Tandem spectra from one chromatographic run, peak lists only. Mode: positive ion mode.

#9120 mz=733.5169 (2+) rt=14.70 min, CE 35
strong (>30%): 133.0857 173.4567 173.4659 726.0074 801.7277 1342.7035
medium (5-30%): 128.3984 133.6141 149.1344 155.5430 171.2273 177.1114 222.1399 266.7017 290.5280 303.8155 307.3675 315.2696 459.9642 564.6754 717.5243

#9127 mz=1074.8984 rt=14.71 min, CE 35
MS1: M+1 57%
strong (>30%): 107.0848 109.1008 119.0848 121.1010 135.1164 149.1321 170.1502 232.8828 262.8277 341.0499 525.9349 644.3172 867.6292 963.5881

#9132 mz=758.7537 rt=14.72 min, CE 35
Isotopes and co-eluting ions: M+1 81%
strong (>30%): 758.7524
weak (<5%): 98.0401 111.0032 127.0415 150.0772 151.0442 221.9119 368.0535

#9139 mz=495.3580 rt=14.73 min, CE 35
strong (>30%): 74.0751 89.0593 127.1232 133.0857 197.9985 264.1976 419.1832 427.8701

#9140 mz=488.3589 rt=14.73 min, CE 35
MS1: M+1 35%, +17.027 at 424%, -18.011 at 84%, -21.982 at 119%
strong (>30%): 80.9475 89.0595 90.9762 133.0854 155.9052 185.9598 198.1972 200.0108 226.9506 231.7762 283.7277 407.6534

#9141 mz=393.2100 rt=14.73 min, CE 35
strong (>30%): 393.2097
medium (5-30%): 72.9682 88.0412 119.0491 125.8681 195.1223 326.9559

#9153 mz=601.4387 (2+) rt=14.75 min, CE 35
strong (>30%): 133.0854 147.3552 147.3651 173.4550 173.4646 177.1110
medium (5-30%): 112.4623 116.3857 121.1162 128.1277 147.3270 147.3451 147.3742 178.1147 221.4966 229.5162 269.7744 283.1743 329.2734 416.2573 507.6916 608.6709 746.4930 840.7065 877.5323

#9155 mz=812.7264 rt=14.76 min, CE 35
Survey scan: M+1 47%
strong (>30%): 795.6985 812.7252
medium (5-30%): 529.4017
weak (<5%): 89.0593 93.1056 122.0017 133.0855 135.8894 165.0907 208.1099 293.8413 316.3632 382.2306 399.1013 460.0493 519.8441 623.0997 650.2148 787.3912

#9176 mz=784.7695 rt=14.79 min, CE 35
strong (>30%): 784.7672
weak (<5%): 104.9137 215.8033 243.2641 305.3159 341.6958 441.6540 591.9404 620.1456 639.6002

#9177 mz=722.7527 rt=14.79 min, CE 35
strong (>30%): 722.7526
weak (<5%): 92.0360 93.0756 113.8815 135.8755 222.9732 271.7332 291.1012 303.8205 623.5286 654.6877 663.4512

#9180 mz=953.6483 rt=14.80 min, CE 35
strong (>30%): 97.0929 111.1288 126.9201 238.9731 255.9545 352.7508 403.2030 753.9254 918.9065

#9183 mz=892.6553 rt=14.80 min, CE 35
strong (>30%): 92.8852 96.0077 108.8880 133.0853 176.8101 239.1408 331.7106 348.3374 418.7135 473.0875

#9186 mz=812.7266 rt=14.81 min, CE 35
strong (>30%): 795.6981 812.7247
medium (5-30%): 529.4019
weak (<5%): 108.0697 114.9276 121.1632 122.0547 200.9895 278.8819 321.7920 450.1568 454.2555 479.9079 683.0107

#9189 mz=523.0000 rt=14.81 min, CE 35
strong (>30%): 89.0593 98.1244 133.0858 176.9756 311.2923

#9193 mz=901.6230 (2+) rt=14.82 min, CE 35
strong (>30%): 173.4610 603.5322
medium (5-30%): 151.4404 163.6295 173.4690 198.5100 278.9590 300.8355 849.8661 867.8777 1398.7469

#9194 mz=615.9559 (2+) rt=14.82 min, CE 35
strong (>30%): 173.4583
medium (5-30%): 114.1739 128.3563 131.5999 133.0853 149.3905 168.5448 173.4676 193.7591 229.3575 240.9446 305.7623 366.2432 400.6210 441.4491 529.1268 608.6444 617.4929 617.5748

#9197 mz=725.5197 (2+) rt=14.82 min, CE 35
strong (>30%): 133.0855 173.4623
medium (5-30%): 139.5221 175.9364 177.1118 178.1161 206.4168 215.0748 217.5791 219.2502 221.1379 234.9068 235.1465 241.5940 283.1763 341.3409 353.2163 372.3847 401.9008 413.8791 829.5301
weak (<5%): 134.0888 143.4978 151.2905 157.3288

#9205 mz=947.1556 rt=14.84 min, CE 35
strong (>30%): 122.9409 133.0858 144.0853 214.0518 227.9174 228.1083 285.3326 469.2809 471.3654 602.4638 847.8331

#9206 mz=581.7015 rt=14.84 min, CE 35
strong (>30%): 89.0594 120.8984 133.0853 137.0078 169.1962 214.2190 271.9443 317.8433 446.7405

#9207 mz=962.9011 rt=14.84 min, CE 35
strong (>30%): 121.0532 229.7459 336.8591 465.0792 663.6322 671.0548 689.6398

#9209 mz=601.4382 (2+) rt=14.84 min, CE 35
strong (>30%): 133.0854 173.4594
medium (5-30%): 136.2776 160.1802 163.9275 167.7565 173.6917 217.9067 221.1378 293.6129 334.2867 528.2215 585.4506 603.5631

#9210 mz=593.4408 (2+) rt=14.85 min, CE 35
strong (>30%): 173.4576 173.4666
medium (5-30%): 109.0217 109.0562 113.5837 117.6498 123.6666 133.0855 160.0111 163.5544 166.7323 192.8920 204.7942 209.9740 218.5622 220.4657 248.3932 308.7002 440.9263 482.6655 595.4983 595.5942 869.3033 940.2192 959.3693

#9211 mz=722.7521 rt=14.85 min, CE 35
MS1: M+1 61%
strong (>30%): 722.7525
weak (<5%): 88.0210 89.0595 149.8889 300.9421 488.5144 495.2659 513.9951 531.0280 616.7239 663.4570

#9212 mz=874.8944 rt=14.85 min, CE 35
strong (>30%): 109.8580 109.9675 111.9769 121.1009 123.9655 125.1324 165.0902 182.1703 243.9981 258.8502 269.3174 279.7792 287.9576 440.6895 575.5042 803.8332 821.8444

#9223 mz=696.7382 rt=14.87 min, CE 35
strong (>30%): 696.7371
weak (<5%): 92.0344 111.0784 133.0856 138.8909 160.8938 185.8890 547.4384

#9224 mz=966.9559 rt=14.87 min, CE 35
strong (>30%): 103.0374 122.9752 129.1535 131.0783 133.0852 213.9799 931.9144

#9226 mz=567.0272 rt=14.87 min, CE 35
strong (>30%): 89.0596 109.9322 217.2590 283.2814 292.8359 301.8762 328.7033 412.3882

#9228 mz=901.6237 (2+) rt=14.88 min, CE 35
strong (>30%): 173.4554 173.4650
medium (5-30%): 190.6779 234.2599 256.4017 271.1724 275.4031 298.1675 308.5806 327.8573 328.1373 338.8121 507.6544 603.5300 638.3988 671.8766 976.9745

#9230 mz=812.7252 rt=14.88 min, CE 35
strong (>30%): 795.7001 812.7263
medium (5-30%): 139.9680 141.0448 152.0877 153.8756 183.0128 194.2307 340.2705 355.7002 459.5416 470.0125
weak (<5%): 100.9464

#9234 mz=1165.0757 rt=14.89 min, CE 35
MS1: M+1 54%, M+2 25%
strong (>30%): 109.1007 121.1009 133.1007 135.1165 141.0283 149.1322 175.1475 189.1628 232.0888 243.2541 323.8348 333.7997 464.5456 505.5928

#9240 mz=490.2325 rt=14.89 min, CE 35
strong (>30%): 87.0438 89.0595 93.8581 223.0634 285.0089 331.8146 355.0694 467.0667

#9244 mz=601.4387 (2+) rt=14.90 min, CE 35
strong (>30%): 133.0855 173.4568 173.4662 177.1118 221.1380 417.2600 585.4422
medium (5-30%): 124.8786 127.0867 143.7186 148.3134 153.3636 159.7590 235.8716 268.0847 491.0647 603.3875 625.1273 703.4468 708.9850 985.4822

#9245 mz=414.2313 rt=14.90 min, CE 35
strong (>30%): 414.2310
medium (5-30%): 106.0650 112.9230 115.0193 152.8969 162.9689 165.0908 271.1536

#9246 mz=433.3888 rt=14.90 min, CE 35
strong (>30%): 76.8778 89.0594 123.9232 207.8442

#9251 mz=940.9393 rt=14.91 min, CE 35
strong (>30%): 125.0320 125.0617 134.9373 163.9654 234.9824 273.9610 282.8825 322.0738 441.0373 888.8954 906.9087
medium (5-30%): 120.9684

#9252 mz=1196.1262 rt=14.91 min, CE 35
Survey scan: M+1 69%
strong (>30%): 119.0850 121.1006 127.9286 149.1319 272.1879 311.8604 344.3953 666.6375 965.3906 1129.2238

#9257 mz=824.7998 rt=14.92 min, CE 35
strong (>30%): 824.7990
medium (5-30%): 551.5030
weak (<5%): 95.0852 142.0325 178.0712 199.0965 213.0322 219.1566 335.3980 377.6976 565.5198

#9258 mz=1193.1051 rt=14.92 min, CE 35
strong (>30%): 133.9130 143.0228 189.0294 232.8371 239.7779 249.7285 401.8340 491.8061

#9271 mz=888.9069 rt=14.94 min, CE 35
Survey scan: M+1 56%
strong (>30%): 126.0931 133.0857 159.1570 183.1379 295.2892 770.2061

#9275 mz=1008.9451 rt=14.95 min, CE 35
strong (>30%): 117.0911 121.1008 127.0124 128.0801 133.0857 149.1320 165.8608 177.1120 306.2084 357.3353 411.6791 622.5479 991.7112

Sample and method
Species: Homo sapiens
MS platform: Obitrap ID-X Tribrid
Study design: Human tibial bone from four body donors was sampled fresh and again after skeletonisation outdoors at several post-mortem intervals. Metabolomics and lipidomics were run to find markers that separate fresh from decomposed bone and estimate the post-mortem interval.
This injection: material: tibial bone; clinical group: deceased body donor; decomposition stage: Skeletonised; time: 219 days post-mortem; method: reversed-phase C18, positive ESI, lipidomics
Dataset: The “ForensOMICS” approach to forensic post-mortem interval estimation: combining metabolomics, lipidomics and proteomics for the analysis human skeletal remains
